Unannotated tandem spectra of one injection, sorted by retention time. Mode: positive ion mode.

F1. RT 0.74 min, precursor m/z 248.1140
84.9599/29
174.9005/11
192.9106/26
210.7519/3
210.9216/17
220.9051/4
224.9284/5
230.1038/14
238.9168/4
248.1140/100

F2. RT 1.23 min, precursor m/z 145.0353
62.9295/3
78.9976/2
84.9598/59
85.9635/2
97.0078/7
102.9707/11
120.9807/3
121.9662/17
122.0192/100
126.9555/3

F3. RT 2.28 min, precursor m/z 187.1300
52.9697/5
83.0857/28
84.0447/6
88.0216/100
187.1263/40

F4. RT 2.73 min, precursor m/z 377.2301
300.1262/5
365.6815/7
377.2333/100

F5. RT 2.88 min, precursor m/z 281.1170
91.9122/9
107.0492/55
121.0648/42
123.0441/92
133.0647/88
137.0598/36
149.0598/53
161.0601/12
173.0597/10
281.1145/100

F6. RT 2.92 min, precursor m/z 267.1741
116.0799/9
131.8373/10
135.0801/10
173.0964/19
193.1015/14
207.1164/44
209.1328/14
220.1246/15
238.8581/9
249.1638/100

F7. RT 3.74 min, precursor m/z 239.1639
95.0859/16
97.0649/46
109.1017/17
113.0597/34
119.0859/19
125.0602/19
127.1123/22
193.1587/100
221.1539/58
239.1622/54

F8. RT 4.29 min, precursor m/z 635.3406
98.0844/3
107.0066/2
148.0735/20
202.0838/39
204.0636/13
206.0788/16
327.1686/12
331.1628/100
332.1661/5
509.7986/2

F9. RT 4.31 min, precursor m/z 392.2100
50.0041/9
81.0703/12
121.1016/10
124.9500/10
149.0238/14
152.1929/10
392.2108/100

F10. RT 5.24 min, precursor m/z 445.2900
81.0701/11
95.0857/14
119.0861/11
121.1010/11
135.1170/12
149.0968/11
159.1176/11
161.1322/11
427.2818/11
445.2956/100

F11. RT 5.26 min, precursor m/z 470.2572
80.9480/6
91.9113/2
429.2310/34
430.2371/2
447.2419/100
448.2450/16

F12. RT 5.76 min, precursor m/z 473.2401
80.9480/100
149.0972/3
413.2361/3
414.2423/3
431.2466/11
432.2517/4
437.2638/11
449.2587/14
450.2591/9
473.2392/6

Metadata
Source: Rattus norvegicus
Instrument: Q Exactive
Study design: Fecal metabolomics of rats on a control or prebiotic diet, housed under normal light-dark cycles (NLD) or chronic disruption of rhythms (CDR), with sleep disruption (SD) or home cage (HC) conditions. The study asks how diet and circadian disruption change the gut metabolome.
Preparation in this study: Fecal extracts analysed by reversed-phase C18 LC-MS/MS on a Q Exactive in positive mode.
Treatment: prebiotic diet
Setting: normal light-dark cycle
Material: feces
Title: ONR Primary - Rat - fecal
Repository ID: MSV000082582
